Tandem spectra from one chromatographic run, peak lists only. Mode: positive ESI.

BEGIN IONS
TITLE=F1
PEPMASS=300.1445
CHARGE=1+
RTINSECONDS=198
129.138 130
200.067 143
211.066 206
241.045 213
242.051 282
255.249 158
256.013 349
270.293 458
282.158 594
283.161 999
END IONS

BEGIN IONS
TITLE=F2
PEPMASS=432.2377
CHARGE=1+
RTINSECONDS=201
320.928 100
323.024 56
396.018 29
397.178 21
414.360 115
415.229 999
END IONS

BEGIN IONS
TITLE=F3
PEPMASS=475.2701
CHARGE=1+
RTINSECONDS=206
119.133 119
303.072 166
351.209 219
415.143 999
416.162 482
417.206 137
430.237 110
456.454 158
457.254 176
458.320 127
END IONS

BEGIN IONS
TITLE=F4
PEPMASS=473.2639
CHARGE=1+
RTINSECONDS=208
237.176 123
239.304 128
326.206 142
357.393 131
409.152 122
415.215 999
429.010 159
441.107 262
455.262 141
456.192 199
END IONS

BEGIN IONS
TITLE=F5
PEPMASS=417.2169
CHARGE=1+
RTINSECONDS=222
91.080 41
119.066 999
120.052 658
121.138 31
126.995 75
133.007 60
277.073 34
278.074 53
295.100 99
296.100 155
END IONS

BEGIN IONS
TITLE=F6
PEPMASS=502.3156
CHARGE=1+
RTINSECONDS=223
264.062 107
280.276 99
415.188 999
417.230 81
444.081 64
458.051 67
467.440 71
484.080 99
485.282 171
493.845 51
END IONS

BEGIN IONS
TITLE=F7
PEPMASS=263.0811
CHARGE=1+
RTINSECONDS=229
105.031 99
111.084 142
113.139 190
133.117 229
165.002 259
177.148 92
179.106 101
207.205 92
217.168 141
245.235 999
END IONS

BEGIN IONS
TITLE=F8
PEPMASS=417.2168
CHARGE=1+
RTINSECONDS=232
91.077 44
119.067 999
120.061 654
127.003 85
133.015 51
134.039 31
277.191 37
278.072 50
295.132 118
296.082 155
END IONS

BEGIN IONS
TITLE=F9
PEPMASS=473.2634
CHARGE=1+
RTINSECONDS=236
115.030 45
281.134 82
295.090 347
383.263 314
413.496 380
415.186 999
435.153 317
437.007 61
443.091 283
END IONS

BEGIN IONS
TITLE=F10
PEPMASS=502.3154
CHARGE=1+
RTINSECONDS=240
119.029 35
264.231 27
280.282 38
295.196 40
397.280 40
415.164 999
458.230 24
484.709 42
485.383 179
END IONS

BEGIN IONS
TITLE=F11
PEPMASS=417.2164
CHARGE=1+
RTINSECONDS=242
91.046 38
119.070 999
120.022 630
126.980 79
128.011 28
132.993 49
277.019 32
278.044 49
295.089 100
296.047 181
END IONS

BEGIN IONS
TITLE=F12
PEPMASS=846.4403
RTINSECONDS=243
415.233 597
432.153 405
438.194 999
713.124 537
762.209 386
783.305 803
788.291 598
789.247 342
810.145 546
828.501 387
END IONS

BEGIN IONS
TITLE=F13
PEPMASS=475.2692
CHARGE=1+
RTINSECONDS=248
119.036 232
195.081 91
236.166 75
295.179 107
341.052 64
397.291 130
415.144 999
416.216 999
419.321 64
457.361 135
END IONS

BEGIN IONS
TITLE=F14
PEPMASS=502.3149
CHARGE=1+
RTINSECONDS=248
119.088 74
280.223 25
281.116 42
295.191 25
397.203 65
415.146 999
415.781 42
430.863 25
484.111 69
485.373 163
END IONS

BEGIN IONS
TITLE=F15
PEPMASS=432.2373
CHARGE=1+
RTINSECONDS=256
270.219 30
320.967 31
378.254 113
395.384 44
396.246 999
413.441 30
414.310 809
415.227 428
END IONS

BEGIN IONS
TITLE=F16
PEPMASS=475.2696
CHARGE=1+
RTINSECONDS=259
119.085 281
178.099 230
195.040 999
279.151 225
303.122 491
331.118 562
353.139 432
355.132 441
357.147 275
359.111 938
END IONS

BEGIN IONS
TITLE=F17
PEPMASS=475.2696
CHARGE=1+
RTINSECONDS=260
303.180 456
359.173 340
391.055 226
393.056 275
399.197 401
415.023 999
416.315 399
417.222 639
457.202 543
458.292 317
END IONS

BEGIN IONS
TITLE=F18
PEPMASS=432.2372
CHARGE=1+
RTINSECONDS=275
288.690 47
318.948 44
320.819 154
322.957 87
372.091 95
373.992 55
387.230 262
396.361 90
404.758 39
415.298 999
END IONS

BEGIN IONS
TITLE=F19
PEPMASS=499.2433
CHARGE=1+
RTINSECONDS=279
365.216 379
417.126 263
435.956 189
439.256 999
440.528 489
441.695 395
463.123 389
481.188 710
482.382 352
499.240 372
END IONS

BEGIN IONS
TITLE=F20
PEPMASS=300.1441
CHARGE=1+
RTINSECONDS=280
118.051 251
195.169 166
240.014 191
240.979 73
243.248 72
244.120 544
254.314 107
271.323 105
282.154 999
283.308 319
END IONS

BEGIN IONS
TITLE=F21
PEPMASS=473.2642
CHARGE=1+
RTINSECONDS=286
329.138 389
353.202 91
357.160 117
413.020 286
414.149 158
415.023 314
417.216 125
437.264 210
455.104 999
456.209 234
END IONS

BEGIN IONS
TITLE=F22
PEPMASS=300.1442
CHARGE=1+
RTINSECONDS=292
240.235 89
241.752 103
243.036 42
244.063 999
269.180 50
271.179 141
277.072 51
282.185 719
283.178 209
300.146 832
END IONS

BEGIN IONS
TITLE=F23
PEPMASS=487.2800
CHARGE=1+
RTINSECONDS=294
371.376 461
427.072 665
428.201 444
429.040 999
444.224 327
451.126 368
455.335 346
469.307 651
470.205 518
478.275 570
END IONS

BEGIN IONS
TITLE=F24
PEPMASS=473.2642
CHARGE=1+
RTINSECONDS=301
339.170 206
357.229 268
412.318 165
413.218 646
414.729 814
415.425 179
428.999 302
437.037 132
454.329 236
455.320 999
END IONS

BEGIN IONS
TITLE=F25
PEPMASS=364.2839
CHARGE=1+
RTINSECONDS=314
104.992 292
128.953 717
164.920 320
204.940 273
220.971 301
282.867 272
284.870 999
306.859 331
331.365 271
364.280 996
END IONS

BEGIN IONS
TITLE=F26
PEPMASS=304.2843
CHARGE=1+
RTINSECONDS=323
71.042 37
74.078 93
85.088 32
86.049 29
118.121 45
122.053 999
256.234 175
286.269 210
287.192 137
END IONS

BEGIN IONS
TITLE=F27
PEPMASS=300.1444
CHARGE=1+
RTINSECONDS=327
199.189 253
240.274 249
241.085 291
242.193 174
259.211 174
270.041 148
281.169 187
282.244 999
283.259 489
284.178 153
END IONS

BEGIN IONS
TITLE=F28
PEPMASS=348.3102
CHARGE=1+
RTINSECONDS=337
86.068 15
122.145 27
166.119 44
242.289 11
256.264 169
260.317 29
268.300 27
330.332 71
331.302 11
348.315 999
END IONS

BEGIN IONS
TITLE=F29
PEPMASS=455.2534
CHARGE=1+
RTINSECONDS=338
128.953 919
133.085 911
179.101 624
186.057 999
202.790 685
211.184 710
269.283 571
282.897 688
326.358 668
339.727 677
END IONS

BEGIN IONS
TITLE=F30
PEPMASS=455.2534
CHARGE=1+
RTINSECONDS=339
347.333 128
355.683 999
356.322 187
371.262 163
394.811 253
395.455 248
397.157 275
437.311 343
438.315 141
446.439 142
END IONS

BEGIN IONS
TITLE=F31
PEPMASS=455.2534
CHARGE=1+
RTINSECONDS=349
347.137 115
355.705 412
371.213 290
373.189 211
395.070 999
397.159 628
414.302 302
437.291 705
438.134 260
446.752 230
END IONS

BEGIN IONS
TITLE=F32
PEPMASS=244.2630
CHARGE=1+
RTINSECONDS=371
57.066 124
62.001 999
226.211 243
END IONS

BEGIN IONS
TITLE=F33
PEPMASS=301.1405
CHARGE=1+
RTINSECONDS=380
163.148 210
191.227 182
198.048 118
227.165 185
240.191 528
241.124 207
245.123 539
282.279 583
283.180 999
284.265 138
END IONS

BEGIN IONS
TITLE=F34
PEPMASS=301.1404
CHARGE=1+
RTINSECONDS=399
173.075 446
215.187 148
240.296 778
241.188 303
245.009 376
255.093 614
269.183 230
272.859 220
282.264 893
283.219 999
END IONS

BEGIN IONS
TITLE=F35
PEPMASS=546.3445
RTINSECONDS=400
104.107 390
105.110 106
184.073 999
185.077 256
186.077 57
527.332 230
528.334 51
546.345 119
END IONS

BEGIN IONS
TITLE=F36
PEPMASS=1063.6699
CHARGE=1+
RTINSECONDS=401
502.347 148
520.351 859
526.348 139
534.369 61
543.717 65
544.347 999
558.357 68
623.423 256
647.445 270
1004.633 24
END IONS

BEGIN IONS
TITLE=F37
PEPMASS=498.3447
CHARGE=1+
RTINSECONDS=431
184.045 999
185.051 391
186.041 177
478.387 35
479.337 932
480.285 718
END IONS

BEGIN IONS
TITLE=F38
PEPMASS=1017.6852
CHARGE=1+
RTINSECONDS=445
104.107 179
125.000 32
184.073 999
185.077 33
478.330 55
496.340 282
497.343 50
522.356 67
END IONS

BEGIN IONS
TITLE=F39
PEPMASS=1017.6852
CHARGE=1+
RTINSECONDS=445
478.309 170
496.330 980
504.307 120
510.346 74
522.283 999
522.979 29
536.336 59
625.421 379
679.356 72
958.622 28
END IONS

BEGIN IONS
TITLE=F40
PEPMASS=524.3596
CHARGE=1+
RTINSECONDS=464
184.048 269
185.044 90
186.042 29
504.397 25
505.336 999
506.289 439
END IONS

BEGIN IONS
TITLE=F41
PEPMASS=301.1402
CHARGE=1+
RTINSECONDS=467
198.096 112
240.227 224
240.999 98
242.068 106
245.145 466
255.158 225
259.199 144
272.308 999
282.324 493
283.230 621
END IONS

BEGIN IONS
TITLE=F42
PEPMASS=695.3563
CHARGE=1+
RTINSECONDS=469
184.027 999
185.126 97
592.138 96
634.175 122
637.363 155
639.325 248
657.483 63
659.384 65
677.436 214
678.482 126
END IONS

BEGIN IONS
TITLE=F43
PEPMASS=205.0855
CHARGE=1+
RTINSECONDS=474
155.814 999
END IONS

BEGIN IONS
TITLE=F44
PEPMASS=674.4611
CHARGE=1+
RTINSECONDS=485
527.325 58
545.239 851
583.360 175
600.186 67
601.283 999
602.023 46
615.309 47
639.420 302
655.819 38
657.259 817
END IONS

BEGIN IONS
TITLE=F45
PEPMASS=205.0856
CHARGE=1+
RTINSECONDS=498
121.042 999
END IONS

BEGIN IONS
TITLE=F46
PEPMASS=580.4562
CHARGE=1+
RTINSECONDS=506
221.051 28
265.116 59
321.180 999
398.207 346
561.578 47
562.463 54
571.200 65
572.009 22
END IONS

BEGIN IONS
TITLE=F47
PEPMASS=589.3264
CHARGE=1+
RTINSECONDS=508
119.085 118
128.953 139
152.093 40
154.136 43
164.920 102
184.073 999
258.087 51
270.280 46
316.310 50
569.807 43
END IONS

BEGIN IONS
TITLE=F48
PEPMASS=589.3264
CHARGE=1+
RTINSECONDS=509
184.087 612
504.209 338
507.299 200
529.174 509
530.314 279
531.229 647
553.180 313
570.395 549
571.378 999
572.227 246
END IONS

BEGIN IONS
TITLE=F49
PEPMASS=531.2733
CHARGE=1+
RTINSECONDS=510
119.018 437
133.005 466
235.116 688
243.035 376
261.067 141
279.084 153
307.063 698
397.129 511
411.146 999
471.173 153
END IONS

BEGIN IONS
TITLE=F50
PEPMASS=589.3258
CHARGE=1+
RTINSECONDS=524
437.158 181
504.043 197
528.166 234
529.187 397
530.359 231
531.225 448
553.377 220
558.967 373
570.379 491
571.399 999
END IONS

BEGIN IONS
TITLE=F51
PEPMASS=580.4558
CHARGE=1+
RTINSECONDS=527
265.099 63
301.158 134
302.133 48
304.321 22
321.201 999
398.342 20
561.478 29
562.460 40
571.143 140
571.885 28
END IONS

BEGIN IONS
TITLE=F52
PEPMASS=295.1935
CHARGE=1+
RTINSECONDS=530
213.242 68
221.171 106
235.186 67
236.904 73
245.244 181
259.152 109
263.299 984
267.150 78
277.120 999
278.181 60
END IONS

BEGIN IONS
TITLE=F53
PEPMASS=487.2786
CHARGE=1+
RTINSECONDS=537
146.940 865
341.307 999
342.384 27
363.292 166
443.241 316
468.483 27
469.476 36
END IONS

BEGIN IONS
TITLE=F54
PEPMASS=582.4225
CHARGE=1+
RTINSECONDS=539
104.107 592
184.073 730
274.276 54
283.263 347
321.205 300
322.209 430
332.367 55
506.358 193
522.211 58
524.370 999
END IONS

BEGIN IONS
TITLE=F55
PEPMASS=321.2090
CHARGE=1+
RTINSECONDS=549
133.087 251
177.121 357
179.168 212
195.110 910
209.074 302
261.110 205
265.142 493
285.173 278
302.252 256
303.274 999
END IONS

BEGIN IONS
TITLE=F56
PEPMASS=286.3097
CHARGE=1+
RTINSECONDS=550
100.075 29
104.070 31
268.263 999
286.309 572
END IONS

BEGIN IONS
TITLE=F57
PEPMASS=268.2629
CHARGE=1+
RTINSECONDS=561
86.034 411
100.070 999
209.239 22
END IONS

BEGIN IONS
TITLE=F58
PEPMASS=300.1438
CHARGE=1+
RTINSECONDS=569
164.986 50
240.110 230
240.899 55
259.093 48
263.203 50
272.319 999
280.116 78
281.341 93
282.333 750
283.199 464
END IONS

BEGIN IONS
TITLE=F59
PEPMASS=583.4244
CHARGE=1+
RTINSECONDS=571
221.116 90
222.121 86
265.143 620
266.147 999
267.149 511
283.264 192
322.206 118
323.212 154
343.195 91
526.400 228
END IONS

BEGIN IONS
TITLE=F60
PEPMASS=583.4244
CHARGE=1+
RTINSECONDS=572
265.102 498
266.090 700
267.170 483
322.219 354
323.280 368
523.176 287
525.340 999
526.422 377
565.372 784
566.278 418
END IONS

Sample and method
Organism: Homo sapiens
Method: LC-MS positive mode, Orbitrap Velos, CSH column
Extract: modified Folch chloroform/methanol
Material: plasma
Data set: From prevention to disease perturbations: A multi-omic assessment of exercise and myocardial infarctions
